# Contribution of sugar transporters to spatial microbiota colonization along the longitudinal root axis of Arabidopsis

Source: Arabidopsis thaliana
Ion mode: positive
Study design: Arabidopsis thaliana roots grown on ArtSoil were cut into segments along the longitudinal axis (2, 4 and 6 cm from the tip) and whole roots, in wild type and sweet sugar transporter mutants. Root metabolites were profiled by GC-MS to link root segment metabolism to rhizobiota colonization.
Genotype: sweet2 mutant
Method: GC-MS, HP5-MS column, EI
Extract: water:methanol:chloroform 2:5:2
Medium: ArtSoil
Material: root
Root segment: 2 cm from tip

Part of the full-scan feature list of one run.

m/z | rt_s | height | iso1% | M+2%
430.1 | 792 | 2.7e3 | 39 | 21
299.1 | 794 | 4.4e3 | 27 | -
202.1 | 795 | 9.7e3 | - | -
158.0 | 795 | 8.2e3 | - | -
140.0 | 795 | 4.7e3 | - | -
84.0 | 795 | 4.4e3 | - | -
240.0 | 795 | 2.0e3 | - | -
232.1 | 795 | 1.7e3 | - | -
113.0 | 795 | 1.3e4 | - | -
230.1 | 795 | 1.2e4 | - | -
72.1 | 795 | 1.2e4 | - | -
200.1 | 795 | 1.1e4 | - | -
172.1 | 795 | 1.0e4 | - | -
245.1 | 795 | 9.6e3 | - | -
115.0 | 795 | 9.3e3 | - | -
132.0 | 795 | 9.1e3 | - | -
116.0 | 795 | 8.9e3 | - | -
434.2 | 795 | 8.6e3 | 39 | 24
305.1 | 795 | 7.9e3 | - | -
214.1 | 795 | 7.7e3 | - | -
306.1 | 795 | 7.7e3 | - | -
114.1 | 795 | 7.6e3 | - | -
255.1 | 795 | 7.3e3 | - | -
260.1 | 795 | 6.2e3 | - | -
288.1 | 795 | 5.7e3 | 32 | 23
246.1 | 795 | 5.0e3 | - | -
215.1 | 795 | 4.7e3 | - | -
145.0 | 795 | 4.7e3 | - | -
257.1 | 795 | 3.8e3 | - | -
161.0 | 795 | 3.7e3 | - | -
213.1 | 795 | 3.6e3 | - | -
160.0 | 795 | 3.5e3 | - | -
173.0 | 795 | 3.5e3 | - | -
144.0 | 795 | 3.2e3 | - | -
292.1 | 795 | 2.9e3 | - | -
141.0 | 795 | 2.7e3 | - | -
256.1 | 795 | 2.6e3 | - | -
177.0 | 795 | 2.6e3 | - | -
239.0 | 795 | 2.4e3 | - | -
247.0 | 795 | 2.3e3 | - | -
